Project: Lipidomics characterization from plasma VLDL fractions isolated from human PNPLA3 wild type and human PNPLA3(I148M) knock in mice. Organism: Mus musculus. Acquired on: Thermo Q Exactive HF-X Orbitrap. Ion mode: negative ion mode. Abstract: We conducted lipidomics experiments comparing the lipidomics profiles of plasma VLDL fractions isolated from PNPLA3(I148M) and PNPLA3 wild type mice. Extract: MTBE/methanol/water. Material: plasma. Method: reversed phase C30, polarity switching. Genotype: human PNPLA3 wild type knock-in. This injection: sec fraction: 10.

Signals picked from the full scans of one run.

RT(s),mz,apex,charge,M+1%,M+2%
793,494.8529,7.5e4,-,-,-
793,472.9114,6.8e4,-,-,-
793,429.1356,6.8e4,-,-,-
793,797.2019,6.6e4,-,-,-
793,327.0928,6.1e4,-,-,-
793,584.8411,6.0e4,-,-,-
793,710.6519,5.6e4,-,-,-
794,934.5846,1.6e5,-,-,-
794,1001.5675,1.5e5,-,-,-
794,290.1194,1.2e5,-,-,-
794,624.8596,1.1e5,-,-,-
794,777.6353,1.0e5,-,-,-
794,995.5505,9.2e4,-,-,-
794,218.0781,7.6e4,-,-,-
794,948.6054,7.3e4,-,-,-
795,244.0554,1.8e5,-,-,-
795,540.8581,1.6e5,-,-,-
795,457.1671,1.4e5,-,-,-
795,396.8917,1.3e5,-,-,-
795,499.4361,1.1e5,-,-,-
795,719.5877,8.2e4,-,-,-
795,383.1188,8.1e4,-,-,-
795,216.1177,7.2e4,-,-,-
795,230.0976,7.0e4,-,-,-
795,852.9645,6.9e4,-,-,-
795,828.5775,6.3e4,-,-,-
795,511.4735,5.8e4,-,-,-
795,400.1087,5.8e4,-,-,-
796,359.1083,2.1e5,-,-,-
796,654.8260,1.4e5,-,-,-
796,443.1514,1.3e5,-,-,-
796,550.9453,1.1e5,-,-,-
796,640.8105,1.1e5,-,-,-
796,576.8828,9.4e4,-,-,-
796,467.4477,8.8e4,-,-,-
796,481.4635,7.7e4,-,-,-
796,398.8866,5.0e4,-,-,-
797,600.9198,9.7e4,-,-,-
797,358.0864,8.3e4,-,-,-
797,384.0837,6.3e4,-,-,-
797,621.8675,5.3e4,-,-,-
798,248.8259,6.9e4,-,-,-
798,428.1018,6.0e4,-,-,-
799,397.3689,7.1e4,-,-,-
799,329.1586,6.1e4,-,-,-
799,425.1414,5.1e4,-,-,-
799,414.1248,9.0e4,-,-,-
799,292.0903,5.7e4,-,-,-
800,367.1351,1.4e5,-,-,-
800,300.0816,1.2e5,-,-,-
800,413.0908,1.0e5,-,-,-
800,393.9434,6.0e4,-,-,-
800,219.0985,5.7e4,-,-,-
801,616.8706,1.1e5,-,-,-
802,243.0604,1.1e5,-,-,-
802,342.0533,8.5e4,-,-,-
802,701.5853,7.0e4,-,-,-
802,313.0465,6.0e4,-,-,-
803,248.9494,2.2e5,-,-,-
803,249.9638,1.4e5,-,-,-
803,638.8133,8.1e4,-,-,-
803,232.9319,6.0e4,-,-,-
803,571.8936,5.6e4,-,-,-
803,376.0680,5.1e4,-,-,-
804,362.9416,8.0e4,-,-,-
804,735.5827,7.8e4,-,-,-
805,245.9890,1.1e5,-,-,-
806,248.7299,9.6e4,-,-,-
806,231.0482,7.5e4,-,-,-
807,756.9454,8.5e4,-,-,-
807,315.0819,7.9e4,-,-,-
807,314.1089,6.7e4,-,-,-
808,249.2144,7.6e4,-,-,-
808,358.0869,7.4e4,-,-,-
809,311.1692,1.0e5,-,-,-
809,248.8297,9.1e4,-,-,-
809,357.1529,5.8e4,-,-,-
809,486.9525,5.3e4,-,-,-
810,471.9436,7.8e4,-,-,-
810,632.8831,6.5e4,-,-,-
810,427.1564,5.3e4,-,-,-
811,777.5414,7.3e4,-,-,-
812,235.9192,7.6e4,-,-,-
812,284.9428,6.1e4,-,-,-
813,708.5471,1.5e5,-,-,-
814,249.9638,1.4e5,-,-,-
814,249.1170,8.6e4,-,-,-
815,224.9533,1.4e5,-,-,-
815,325.1845,8.1e4,-,-,-
815,278.1111,7.7e4,-,-,-
815,840.9459,7.3e4,-,-,-
815,285.9094,6.7e4,-,-,-
815,397.3690,5.7e4,-,-,-
816,237.0757,9.1e4,-,-,-
816,231.0483,6.7e4,-,-,-
816,590.8977,5.9e4,-,-,-
816,212.9649,7.0e4,-,-,-
816,770.9620,6.9e4,-,-,-
817,209.1541,5.6e4,-,-,-
818,514.8940,9.2e4,-,-,-
819,362.8762,9.6e4,-,-,-
819,250.1601,9.5e4,-,-,-
819,555.4981,5.8e4,-,-,-
820,376.0679,8.0e4,-,-,-
821,303.9140,7.9e4,-,-,-
821,301.5254,6.0e4,-,-,-
823,249.9636,1.2e5,-,-,-
823,582.9089,6.4e4,-,-,-
823,500.9069,7.8e4,-,-,-
823,499.4359,5.7e4,-,-,-
823,397.3692,5.7e4,-,-,-
824,688.9574,7.3e4,-,-,-
824,634.8812,6.6e4,-,-,-
824,288.9363,5.3e4,-,-,-
824,371.9016,5.2e4,-,-,-
825,731.6234,9.1e4,-,-,-
825,456.8980,5.9e4,-,-,-
826,702.5088,7.6e4,-,-,-
826,719.5869,7.2e4,-,-,-
827,709.6472,9.9e4,-,-,-
827,540.9242,6.9e4,-,-,-
828,248.9494,2.4e5,-,-,-
828,652.8291,9.1e4,-,-,-
828,249.1203,7.7e4,-,-,-
829,758.6506,1.2e5,-,-,-
829,346.9974,1.1e5,-,-,-
829,825.6347,8.9e4,-,-,-
829,285.9091,7.0e4,-,-,-
829,770.9613,5.4e4,-,-,-
830,202.9179,6.7e4,-,-,-
830,235.9192,6.2e4,-,-,-
830,236.9299,9.3e4,-,-,-
830,358.0866,8.4e4,-,-,-
830,455.1515,8.1e4,-,-,-
830,316.9601,6.2e4,-,-,-
831,262.9896,9.6e4,-,-,-
832,757.6474,2.0e5,-,-,-
832,756.9453,7.8e4,-,-,-
832,329.1584,7.3e4,-,-,-
833,224.9499,1.2e5,-,-,-
833,920.9523,5.0e4,-,-,-
834,414.1249,5.6e4,-,-,-
834,511.4737,5.4e4,-,-,-
835,290.1195,6.6e4,-,-,-
835,344.0909,6.2e4,-,-,-
835,588.8355,5.4e4,-,-,-
837,306.9195,6.7e4,-,-,-
838,249.9639,1.3e5,-,-,-
838,280.0900,8.1e4,-,-,-
838,550.8805,8.9e4,-,-,-
838,362.9417,6.7e4,-,-,-
839,425.4004,9.7e4,-,-,-
840,664.5724,1.3e5,-,-,-
840,315.0820,8.3e4,-,-,-
841,878.5920,1.5e5,-,-,-
841,689.5843,8.1e4,-,-,-
841,411.3850,7.6e4,-,-,-
841,249.2137,7.0e4,-,-,-
842,353.9549,9.3e4,-,-,-
842,443.1515,7.8e4,-,-,-
842,616.8706,5.8e4,-,-,-
843,701.5850,7.0e4,-,-,-
843,247.9836,5.8e4,-,-,-
843,495.4787,5.3e4,-,-,-
844,248.9368,1.6e5,-,-,-
844,278.1110,6.9e4,-,-,-
844,466.9451,6.5e4,-,-,-
844,216.1179,5.9e4,-,-,-
845,231.0485,6.4e4,-,-,-
845,507.2076,6.1e4,-,-,-
846,499.4367,5.1e4,-,-,-
848,314.9092,8.1e4,-,-,-
849,249.9639,1.3e5,-,-,-
849,731.6226,8.2e4,-,-,-
849,209.1543,7.9e4,-,-,-
849,576.8827,7.1e4,-,-,-
850,610.8427,8.6e4,-,-,-
850,658.8196,8.1e4,-,-,-
850,285.9094,6.8e4,-,-,-
851,249.1167,8.9e4,-,-,-
852,236.9298,1.1e5,-,-,-
853,247.7949,8.7e4,-,-,-
853,638.8131,6.4e4,-,-,-
853,534.9324,4.9e4,-,-,-
853,372.1272,9.3e4,-,-,-
853,346.9975,8.0e4,-,-,-
853,642.8079,6.4e4,-,-,-
854,224.9499,1.3e5,-,-,-
855,481.4636,8.5e4,-,-,-
856,290.1195,6.8e4,-,-,-
857,458.8946,6.9e4,-,-,-
857,509.4940,5.4e4,-,-,-
858,248.9494,2.0e5,-,-,-
858,659.4666,6.4e4,-,-,-
859,756.9457,9.0e4,-,-,-
860,248.7299,1.3e5,-,-,-
860,300.0817,6.2e4,-,-,-
861,236.9294,1.2e5,-,-,-
861,284.9429,9.0e4,-,-,-
861,357.1167,8.6e4,-,-,-
862,855.5969,2.0e5,-,-,-
862,301.5244,6.5e4,-,-,-
863,770.9619,9.2e4,-,-,-
863,658.8196,9.1e4,-,-,-
863,482.9578,8.8e4,-,-,-
863,317.0967,8.5e4,-,-,-
863,288.9366,8.4e4,-,-,-
863,314.9092,5.8e4,-,-,-
864,248.8287,1.0e5,-,-,-
864,250.1602,8.5e4,-,-,-
865,355.0873,8.0e4,-,-,-
866,235.9192,8.9e4,-,-,-
866,248.8261,8.6e4,-,-,-
866,208.0726,8.3e4,-,-,-
866,511.4738,7.8e4,-,-,-
867,550.9452,8.0e4,-,-,-
867,499.4361,7.1e4,-,-,-
867,472.9362,6.6e4,-,-,-
867,507.2079,6.5e4,-,-,-
867,414.1251,4.9e4,-,-,-
868,550.8807,1.3e5,-,-,-
868,425.4006,1.1e5,-,-,-
868,443.1515,1.0e5,-,-,-
868,582.9092,8.6e4,-,-,-
868,500.9068,9.8e4,-,-,-
868,610.8433,8.8e4,-,-,-
868,358.0863,7.4e4,-,-,-
868,582.8825,6.2e4,-,-,-
869,353.9549,1.0e5,-,-,-
869,466.9450,9.5e4,-,-,-
869,300.0816,9.3e4,-,-,-
869,202.9179,8.5e4,-,-,-
869,540.8579,8.2e4,-,-,-
869,342.0535,7.7e4,-,-,-
869,1111.8871,7.2e4,-,-,-
869,540.9240,6.4e4,-,-,-
869,357.1531,6.3e4,-,-,-
869,534.9319,5.9e4,-,-,-
869,1025.8533,5.9e4,-,-,-
869,231.0484,5.4e4,-,-,-
870,249.9638,2.1e5,-,-,-
870,1044.8582,1.5e5,1,78,-
870,224.9495,1.3e5,-,-,-
870,642.8074,7.2e4,-,-,-
871,311.1692,8.2e4,-,-,-
871,413.0906,7.5e4,-,-,-
872,396.8916,9.2e4,-,-,-
872,640.6256,6.3e4,-,-,-
873,362.8759,2.4e5,-,-,-
873,303.9141,2.4e5,-,-,-
873,339.9048,2.1e5,-,-,-
873,285.9093,1.3e5,-,-,-
873,568.8935,1.1e5,-,-,-
873,471.9431,9.9e4,-,-,-
873,411.3850,9.5e4,-,-,-
873,227.0281,8.6e4,-,-,-
873,230.0980,8.5e4,-,-,-
873,239.9029,8.2e4,-,-,-
873,690.9564,8.1e4,-,-,-
873,249.2140,8.0e4,-,-,-
874,1075.8860,8.3e4,-,-,-
874,701.5852,7.7e4,-,-,-
874,509.4946,7.5e4,-,-,-
874,219.0985,5.7e4,-,-,-
874,399.9602,5.4e4,-,-,-
875,247.7947,7.4e4,-,-,-
875,590.8974,6.2e4,-,-,-
876,325.1845,1.1e5,-,-,-
876,228.9053,5.3e4,-,-,-
877,346.9973,6.7e4,-,-,-
878,248.9495,1.6e5,-,-,-
878,249.9638,1.6e5,-,-,-
878,766.5401,9.8e4,-,-,-
878,555.4984,6.1e4,-,-,-
879,495.4790,8.7e4,-,-,-
879,659.4670,8.1e4,-,-,-
879,455.1520,6.7e4,-,-,-
879,212.9650,6.4e4,-,-,-
879,458.8944,5.5e4,-,-,-
880,249.1202,7.8e4,-,-,-
880,602.8542,7.1e4,-,-,-
881,247.9837,7.4e4,-,-,-
882,304.9144,1.0e5,-,-,-
882,278.1110,7.6e4,-,-,-
883,348.8593,1.9e5,-,-,-
884,290.1195,8.1e4,-,-,-
884,357.1162,9.0e4,-,-,-
884,248.8266,8.2e4,-,-,-
885,224.9472,1.3e5,-,-,-
887,249.1177,9.7e4,-,-,-
887,313.0464,7.2e4,-,-,-
887,262.9896,6.7e4,-,-,-
887,292.0900,5.3e4,-,-,-
888,247.7949,6.7e4,-,-,-
889,552.9427,8.5e4,-,-,-
889,372.1273,8.4e4,-,-,-
890,287.0695,9.8e4,-,-,-
890,329.1585,6.1e4,-,-,-
891,315.0819,6.8e4,-,-,-
891,582.8821,6.7e4,-,-,-
891,770.9618,6.3e4,-,-,-
891,227.0280,6.1e4,-,-,-
892,719.5874,6.6e4,-,-,-
892,249.9639,1.5e5,-,-,-
892,280.0900,1.0e5,-,-,-
892,731.6230,8.4e4,-,-,-
892,735.5822,8.2e4,-,-,-
892,659.4667,8.1e4,-,-,-
892,472.9361,6.6e4,-,-,-
892,208.0493,5.4e4,-,-,-
893,840.9464,6.6e4,-,-,-
895,224.9519,1.2e5,-,-,-
895,762.6039,6.6e4,-,-,-
896,742.5408,1.1e5,-,-,-
896,500.9064,7.0e4,-,-,-
896,466.9446,6.9e4,-,-,-
896,509.4939,6.3e4,-,-,-
896,467.9481,6.3e4,-,-,-
897,245.9890,9.7e4,-,-,-
897,550.9457,8.2e4,-,-,-
897,756.9454,7.8e4,-,-,-
898,399.9600,5.1e4,-,-,-
898,539.5053,5.1e4,-,-,-
900,224.9477,1.3e5,-,-,-
900,249.9636,1.1e5,-,-,-
900,239.9028,8.3e4,-,-,-
900,471.9434,6.8e4,-,-,-
900,582.9083,6.8e4,-,-,-
900,301.1152,8.8e4,-,-,-
900,555.4981,7.0e4,-,-,-
902,369.1032,8.5e4,-,-,-
902,642.8072,7.7e4,-,-,-
902,587.9064,6.5e4,-,-,-
902,393.9437,6.2e4,-,-,-
903,301.5260,7.3e4,-,-,-
903,349.8752,6.1e4,-,-,-
904,455.4109,8.1e4,-,-,-
904,357.1529,7.9e4,-,-,-
904,371.9018,7.5e4,-,-,-
904,396.8914,7.0e4,-,-,-
904,414.9849,5.8e4,-,-,-
905,306.9195,5.7e4,-,-,-
905,430.9282,5.4e4,-,-,-
906,814.6022,1.1e5,-,-,-
907,249.9636,9.7e4,-,-,-
907,249.2137,9.6e4,-,-,-
907,224.9513,1.2e5,-,-,-
907,562.8748,9.0e4,-,-,-
908,290.1195,9.0e4,-,-,-
908,247.7949,7.8e4,-,-,-
908,245.9891,7.4e4,-,-,-
909,284.9429,7.1e4,-,-,-
909,355.0874,7.0e4,-,-,-
909,203.0600,6.4e4,-,-,-
909,466.9447,6.3e4,-,-,-
910,207.9310,1.9e5,-,-,-
910,303.9141,1.8e5,-,-,-
910,232.9318,1.8e5,-,-,-
910,317.9656,1.4e5,-,-,-
910,247.9834,8.3e4,-,-,-
910,209.9263,7.5e4,-,-,-
911,560.8766,1.9e5,-,-,-
912,346.9975,8.9e4,-,-,-
912,507.2076,8.1e4,-,-,-
913,304.9145,1.1e5,-,-,-
915,294.9539,1.1e5,-,-,-
915,224.9516,1.1e5,-,-,-
915,539.5053,5.2e4,-,-,-
915,1029.8732,7.6e4,-,-,-
915,582.8819,5.5e4,-,-,-
916,624.8612,7.8e4,-,-,-
916,590.8980,5.8e4,-,-,-
917,287.0694,7.3e4,-,-,-
917,731.6224,6.9e4,-,-,-
918,372.1273,7.8e4,-,-,-
918,376.0680,7.3e4,-,-,-
918,701.5852,6.4e4,-,-,-
918,840.9463,5.5e4,-,-,-
919,353.9549,1.0e5,-,-,-
920,248.9324,1.0e5,-,-,-
920,315.0820,6.9e4,-,-,-
920,209.1543,6.5e4,-,-,-
921,249.9638,1.3e5,-,-,-
921,555.4983,6.0e4,-,-,-
922,482.9577,7.3e4,-,-,-
922,610.8436,6.5e4,-,-,-
922,278.1111,6.4e4,-,-,-
923,652.8290,9.5e4,-,-,-
923,209.9265,6.7e4,-,-,-
923,372.9019,6.0e4,-,-,-
924,249.9639,1.4e5,-,-,-
924,640.8099,1.0e5,-,-,-
925,203.0599,8.1e4,-,-,-
926,212.9106,2.0e5,-,-,-
926,248.8263,7.6e4,-,-,-
926,455.1517,7.3e4,-,-,-
926,231.1103,6.8e4,-,-,-
927,235.9192,7.1e4,-,-,-
928,362.9415,8.5e4,-,-,-
928,301.1152,6.9e4,-,-,-
